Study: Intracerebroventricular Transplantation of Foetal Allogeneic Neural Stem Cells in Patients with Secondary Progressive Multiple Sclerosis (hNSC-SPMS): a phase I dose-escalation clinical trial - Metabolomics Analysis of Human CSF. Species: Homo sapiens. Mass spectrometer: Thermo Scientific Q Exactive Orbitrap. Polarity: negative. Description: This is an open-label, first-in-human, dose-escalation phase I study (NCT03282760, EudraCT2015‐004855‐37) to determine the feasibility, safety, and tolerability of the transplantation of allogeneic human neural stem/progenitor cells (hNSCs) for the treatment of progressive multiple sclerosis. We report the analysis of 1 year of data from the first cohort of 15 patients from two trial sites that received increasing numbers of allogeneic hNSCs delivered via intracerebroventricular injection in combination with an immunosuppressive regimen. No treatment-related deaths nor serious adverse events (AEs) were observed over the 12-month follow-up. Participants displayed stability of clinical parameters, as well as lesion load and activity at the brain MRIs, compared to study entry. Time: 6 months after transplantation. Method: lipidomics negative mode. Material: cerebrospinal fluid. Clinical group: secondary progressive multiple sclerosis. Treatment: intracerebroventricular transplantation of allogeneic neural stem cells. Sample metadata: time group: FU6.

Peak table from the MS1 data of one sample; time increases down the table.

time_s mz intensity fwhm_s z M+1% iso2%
130 567.297 2.0e4 4 - - -
130 573.090 2.0e4 4 - - -
130 195.014 1.4e4 5 - - -
130 270.252 1.1e4 4 - - -
131 165.261 1.2e5 3 - - -
131 149.198 9.9e4 3 - - -
131 313.043 5.5e4 2 - - -
131 327.233 4.7e4 4 - - -
131 662.056 3.4e4 4 - - -
131 511.007 2.5e4 2 - - -
131 214.144 2.4e4 43 - - -
131 210.113 2.1e4 15 - - -
131 327.192 2.0e4 17 - - -
131 233.129 1.9e4 7 - - -
131 331.053 1.1e5 4 - - -
131 439.068 5.6e4 3 - - -
131 333.138 3.9e4 8 - - -
131 441.065 3.8e4 3 - - -
131 299.007 2.6e4 8 - - -
131 341.208 2.0e4 17 - - -
131 524.136 1.5e4 11 - - -
132 257.239 2.3e4 11 - - -
132 407.266 1.9e4 7 - - -
132 299.259 7.3e4 19 - - -
132 202.029 3.9e4 3 - - -
132 433.102 2.7e4 3 - - -
133 388.097 2.9e4 3 - - -
133 222.934 1.2e5 4 - - -
133 432.033 1.1e5 10 - - -
133 206.996 1.1e5 4 - - -
133 455.048 6.8e4 3 - - -
133 377.039 6.7e4 5 - - -
133 232.924 4.7e4 4 - - -
133 509.118 4.0e4 6 - - -
133 297.244 9.7e4 24 - - -
133 321.062 9.5e4 2 - - -
133 335.570 9.3e4 4 - - -
133 508.122 8.6e4 4 - - -
133 261.042 7.7e4 4 - - -
133 323.047 7.6e4 3 - - -
133 202.987 7.3e4 94 - - -
133 355.001 6.6e4 1 - - -
133 464.096 6.5e4 8 - - -
133 243.036 5.9e4 3 - - -
133 317.072 5.9e4 4 - - -
133 507.048 3.9e4 6 - - -
133 565.017 3.7e4 4 - - -
133 355.999 3.5e4 5 - - -
134 242.061 1.1e5 3 - - -
134 143.045 8.2e4 47 - - -
134 454.069 7.1e4 3 - - -
134 221.129 6.3e4 9 - - -
134 451.024 5.0e4 3 - - -
134 205.097 4.6e4 4 - - -
134 188.128 4.5e4 6 - - -
134 582.049 4.3e4 5 - - -
134 250.145 4.2e4 6 - - -
134 285.065 3.6e4 3 - - -
134 388.061 3.5e4 8 - - -
134 433.030 6.6e4 3 - - -
134 192.980 3.9e4 4 - - -
134 171.113 3.2e4 58 - - -
135 234.125 4.9e4 8 - - -
135 184.097 4.2e4 13 - - -
135 239.140 2.8e4 4 - - -
135 267.172 2.5e4 3 - - -
136 238.672 1.0e5 8 - - -
136 213.185 9.6e4 49 - - -
136 391.020 8.4e4 3 - - -
136 473.109 5.0e4 14 - - -
136 409.236 4.2e4 8 - - -
136 526.090 4.1e4 7 - - -
136 157.086 3.8e4 67 - - -
136 225.185 2.6e4 4 - - -
136 131.060 1.7e4 4 - - -
136 185.154 7.6e4 88 - - -
136 211.108 7.2e4 4 - - -
136 279.233 6.1e4 3 - - -
136 182.082 5.2e4 127 - - -
136 139.086 5.0e4 7 - - -
136 248.140 4.3e4 9 - - -
136 224.140 4.2e4 7 - - -
136 198.113 3.3e4 84 - - -
136 191.983 2.4e4 3 - - -
136 191.082 2.4e4 2 - - -
136 135.055 1.5e4 2 - - -
137 236.971 9.5e4 80 - - -
137 433.102 5.1e4 4 - - -
137 171.102 5.0e4 73 - - -
137 226.144 4.8e4 10 - - -
137 211.145 4.0e4 10 - - -
137 170.081 2.9e4 14 - - -
137 508.085 1.1e5 4 - - -
137 207.087 6.7e4 6 - - -
137 211.046 6.3e4 10 - - -
137 195.014 5.8e4 5 - - -
137 147.029 5.4e4 6 - - -
137 525.249 5.2e4 16 - - -
137 152.071 3.4e4 10 - - -
137 224.128 3.3e4 8 - - -
137 125.071 2.0e4 5 - - -
138 247.031 1.2e5 4 - - -
138 423.074 1.1e5 6 - - -
138 152.967 1.1e5 8 - - -
138 225.062 9.8e4 9 - - -
138 193.035 9.3e4 4 - - -
138 340.204 8.4e4 4 - - -
138 133.985 6.9e4 4 - - -
138 135.047 5.5e4 5 - - -
138 583.028 3.9e4 8 - - -
138 151.987 3.6e4 11 - - -
138 202.098 3.1e4 5 - - -
138 136.972 2.9e4 6 - - -
139 179.019 6.8e4 3 - - -
139 169.034 6.5e4 5 - - -
139 153.002 5.4e4 4 - - -
139 260.141 2.6e4 6 - - -
139 220.995 2.4e4 7 - - -
139 154.097 2.2e4 6 - - -
139 189.102 2.2e4 4 - - -
139 132.976 2.0e4 5 - - -
139 223.145 7.8e4 102 - - -
139 345.032 5.3e4 6 - - -
139 525.040 4.0e4 6 - - -
139 188.128 3.5e4 5 - - -
139 388.860 3.4e4 8 - - -
139 208.108 3.4e4 9 - - -
139 157.061 2.7e4 8 - - -
139 210.124 2.7e4 8 - - -
139 225.160 2.3e4 5 - - -
140 244.997 1.1e5 5 - - -
140 471.066 1.1e5 5 - - -
140 579.070 1.1e5 6 - - -
140 140.070 9.3e4 14 - - -
140 359.048 9.2e4 7 - - -
140 582.050 9.1e4 4 1 51 -
140 287.044 9.1e4 3 - - -
140 274.972 8.8e4 4 - - -
140 507.139 8.6e4 5 - - -
140 154.946 8.0e4 5 - - -
140 488.109 7.4e4 5 1 47 -
140 580.070 6.8e4 5 - - -
140 477.093 5.7e4 5 - - -
140 302.023 4.6e4 10 - - -
140 227.165 4.6e4 9 - - -
140 655.068 4.5e4 5 - - -
140 491.090 4.3e4 4 - - -
140 266.963 4.2e4 9 - - -
140 255.135 4.0e4 10 - - -
140 284.974 3.3e4 5 - - -
140 227.986 3.2e4 6 - - -
140 595.122 3.1e4 7 - - -
141 420.051 1.2e5 3 - - -
141 479.108 1.0e5 7 1 35 -
141 493.124 1.0e5 5 - - -
141 472.067 8.4e4 7 - - -
141 306.961 7.6e4 3 - - -
141 490.999 6.6e4 5 - - -
141 527.020 6.1e4 9 - - -
141 283.995 5.9e4 13 - - -
141 517.030 5.6e4 4 - - -
141 582.105 5.2e4 4 - - -
141 506.052 5.0e4 14 - - -
141 209.030 4.7e4 8 - - -
141 505.018 4.4e4 4 - - -
141 656.069 3.9e4 5 - - -
141 204.114 3.7e4 7 - - -
141 576.070 1.1e5 4 - - -
141 438.079 9.9e4 10 - - -
141 603.089 9.2e4 8 1 58 -
141 397.245 4.8e4 4 - - -
141 242.220 4.7e4 7 - - -
141 624.126 4.0e4 7 - - -
141 291.197 3.1e4 5 - - -
142 578.068 5.8e4 6 - - -
142 241.181 3.8e4 54 - - -
142 323.220 3.6e4 3 - - -
142 194.118 2.1e4 8 - - -
143 313.043 7.1e4 4 - - -
143 284.992 5.5e4 12 - - -
143 185.118 4.2e4 10 - - -
143 255.659 2.8e4 3 - - -
143 371.120 6.6e4 2 - - -
143 259.119 3.2e4 9 - - -
144 685.115 4.1e4 16 - - -
144 655.422 9.7e4 4 1 38 -
144 598.081 5.4e4 9 - - -
144 613.076 4.8e4 9 - - -
145 126.904 3.0e4 13 - - -
146 224.671 1.0e5 4 - - -
146 217.039 8.3e4 20 - - -
146 477.249 7.2e4 19 - - -
146 316.057 7.0e4 7 - - -
146 467.287 5.9e4 8 - - -
146 203.029 5.8e4 10 - - -
146 239.163 5.5e4 5 - - -
146 362.263 5.2e4 5 - - -
146 430.017 3.9e4 4 - - -
147 598.131 1.2e5 6 1 59 -
147 261.042 1.1e5 13 - - -
147 391.019 6.7e4 4 - - -
147 509.027 4.7e4 12 - - -
148 554.346 9.7e4 7 - - -
148 192.981 4.7e4 7 - - -
148 466.056 4.6e4 4 - - -
148 188.082 3.6e4 11 - - -
148 259.119 7.0e4 4 - - -
148 355.999 5.1e4 6 - - -
148 327.233 4.8e4 5 - - -
149 377.039 6.4e4 3 - - -
149 422.851 3.0e4 3 - - -
149 463.095 8.3e4 7 - - -
149 303.003 3.9e4 3 - - -
149 143.107 2.8e4 74 - - -
150 154.086 8.7e4 4 - - -
150 638.034 8.4e4 8 - - -
150 573.090 3.9e4 3 - - -
150 255.134 3.6e4 2 - - -
150 148.076 7.2e4 19 - - -
150 228.160 7.0e4 8 - - -
150 333.138 6.9e4 12 - - -
150 507.049 5.7e4 11 - - -
150 157.097 5.6e4 82 - - -
150 180.102 4.1e4 16 - - -
150 152.071 2.7e4 4 - - -
151 439.069 6.9e4 3 - - -
151 173.024 2.3e4 2 - - -
151 313.043 1.1e5 5 - - -
151 613.076 1.0e5 14 - - -
151 407.085 1.0e5 3 - - -
152 165.261 7.6e4 7 - - -
152 327.233 7.9e4 5 - - -
153 407.265 9.8e4 22 - - -
153 243.036 9.6e4 14 - - -
153 218.006 9.1e4 7 - - -
153 305.198 8.4e4 25 - - -
153 193.035 5.1e4 5 - - -
155 911.188 9.0e4 5 - - -
155 526.091 7.6e4 9 - - -
156 849.220 1.1e5 8 - - -
156 909.187 1.1e5 8 - - -
156 895.155 1.0e5 9 - - -
156 735.096 8.8e4 5 - - -
156 146.965 7.9e4 26 - - -
156 166.046 6.9e4 14 - - -
157 673.150 1.2e5 7 - - -
158 850.221 1.2e5 8 - - -
158 493.069 9.3e4 4 - - -
158 242.221 5.2e4 4 - - -
158 228.160 6.9e4 7 - - -
158 264.983 6.7e4 7 - - -
159 269.151 6.3e4 5 - - -
159 153.066 3.0e4 4 - - -
159 181.097 5.8e4 9 - - -
159 236.140 5.7e4 8 - - -
159 208.976 4.4e4 7 - - -
160 274.972 8.7e4 6 - - -
161 659.027 1.1e5 10 - - -
161 598.130 1.1e5 4 - - -
161 416.980 6.6e4 6 - - -
161 985.206 5.5e4 4 - - -
162 655.123 1.1e5 5 - - -
162 333.138 9.9e4 10 - - -
162 316.058 8.0e4 16 - - -
162 137.071 7.7e4 18 - - -
162 434.012 5.3e4 5 - - -
163 585.099 9.0e4 12 - - -
164 567.088 6.6e4 7 - - -
164 243.036 5.9e4 7 - - -
164 159.975 5.8e4 7 - - -
164 157.086 4.6e4 7 - - -
165 371.121 8.9e4 11 - - -
165 163.087 5.0e4 16 - - -
165 151.087 4.4e4 13 - - -
166 388.062 9.7e4 10 - - -
166 436.206 9.1e4 11 - - -
166 195.113 4.1e4 5 - - -
167 418.960 1.2e5 6 - - -
167 225.378 9.6e4 7 - - -
167 355.032 7.6e4 10 - - -
167 223.676 7.5e4 7 - - -
167 433.028 1.1e5 18 - - -
167 312.498 9.4e4 5 - - -
167 165.261 8.8e4 16 - - -
168 148.076 8.2e4 8 - - -
168 167.082 6.3e4 11 - - -
169 530.137 1.1e5 14 - - -
169 217.039 8.9e4 17 - - -
169 202.987 5.3e4 14 - - -
169 226.987 8.1e4 24 - - -
169 157.097 6.6e4 25 - - -
170 803.107 1.1e5 9 - - -
171 390.313 1.1e5 18 - - -
172 338.991 8.6e4 8 - - -
173 299.081 7.5e4 20 - - -
173 208.976 7.0e4 8 - - -
173 154.086 9.5e4 10 - - -
173 264.984 8.6e4 5 - - -
174 146.965 1.1e5 13 - - -
174 167.044 1.1e5 7 - - -
174 179.904 1.0e5 26 - - -
174 355.022 6.8e4 10 - - -
174 210.066 5.9e4 6 - - -
175 319.034 8.7e4 8 - - -
175 526.109 8.3e4 5 - - -
176 1115.213 9.0e4 4 - - -
176 673.151 8.7e4 8 - - -
176 316.058 6.7e4 5 - - -
176 168.040 4.7e4 10 - - -
176 178.098 6.3e4 9 - - -
176 152.005 4.9e4 9 - - -
177 823.167 6.6e4 4 - - -
177 159.975 5.6e4 11 - - -
177 805.159 5.3e4 3 - - -
177 433.012 4.9e4 6 - - -
177 190.098 3.5e4 4 - - -
177 822.118 1.2e5 15 - - -
177 164.818 6.5e4 12 - - -
177 348.012 5.4e4 3 - - -
177 306.961 4.8e4 8 - - -
178 533.155 1.1e5 4 1 51 -
178 613.076 1.0e5 3 - - -
178 425.277 1.0e5 3 - - -
178 232.924 7.9e4 8 - - -
178 351.252 5.6e4 6 - - -
178 884.113 5.1e4 7 - - -
178 201.936 4.6e4 4 - - -
178 688.114 4.5e4 13 - - -
178 243.053 4.5e4 8 - - -
178 823.116 1.2e5 15 - - -
178 407.265 7.1e4 6 - - -
178 895.405 6.0e4 3 - - -
178 656.068 6.0e4 6 - - -
178 181.098 5.0e4 51 - - -
179 222.125 4.2e4 37 - - -
179 565.017 4.2e4 12 - - -
179 152.071 2.9e4 3 - - -
180 641.107 8.9e4 10 1 67 -
180 163.061 4.0e4 8 - - -
180 151.087 3.8e4 40 - - -
180 224.129 2.8e4 17 - - -
180 538.132 6.1e4 6 - - -
180 725.126 6.1e4 8 1 41 -
180 699.149 5.6e4 6 - - -
180 414.997 5.1e4 6 - - -
180 563.130 4.8e4 7 - - -
180 349.008 4.3e4 7 - - -
180 825.113 3.7e4 8 - - -
180 467.287 2.8e4 4 - - -
180 639.036 2.7e4 7 - - -
181 283.166 1.2e5 41 - - -
181 551.111 1.1e5 7 1 53 28
181 771.115 1.0e5 8 1 47 60
181 453.037 9.5e4 6 - - -
181 305.964 9.2e4 4 - - -
181 539.093 8.5e4 10 1 42 -
181 479.072 6.1e4 7 - - -
181 710.165 6.1e4 6 - - -
181 269.151 5.3e4 44 - - -
181 681.150 4.9e4 6 - - -
181 1207.251 4.7e4 4 - - -
181 317.019 4.3e4 7 - - -
181 704.145 4.2e4 5 - - -
181 254.074 3.8e4 4 - - -
181 242.061 3.1e4 8 - - -
181 433.067 2.8e4 9 - - -
181 733.118 2.4e4 7 - - -
182 1148.277 9.5e4 4 1 86 -
182 415.092 8.5e4 11 - - -
182 165.261 8.1e4 3 - - -
182 389.095 7.6e4 6 - - -
182 274.972 7.5e4 8 - - -
182 389.058 7.3e4 4 - - -
182 1147.277 5.4e4 6 - - -
182 397.332 4.9e4 8 - - -
182 703.143 4.1e4 6 - - -
182 567.088 4.0e4 7 - - -
182 807.102 3.9e4 8 - - -
182 1209.249 3.6e4 4 - - -
182 438.824 3.2e4 14 - - -
182 1357.278 3.2e4 4 - - -
182 210.070 2.8e4 3 - - -
182 1206.264 2.7e4 5 - - -
183 167.044 1.1e5 7 - - -
183 745.190 1.1e5 5 - - -
183 717.105 5.9e4 7 - - -
183 753.103 5.1e4 9 - - -
183 641.014 3.9e4 7 - - -
183 785.093 2.5e4 5 - - -
183 755.132 9.8e4 5 - - -
183 491.998 6.9e4 9 - - -
183 1344.208 6.3e4 4 1 112 106
183 492.995 5.4e4 8 - - -
183 738.093 3.9e4 7 - - -
184 748.168 9.0e4 8 1 46 -
184 297.280 5.0e4 9 - - -
184 432.124 2.0e4 5 - - -
185 831.083 7.6e4 10 1 78 79
185 886.111 3.3e4 3 - - -
185 248.141 3.2e4 29 - - -
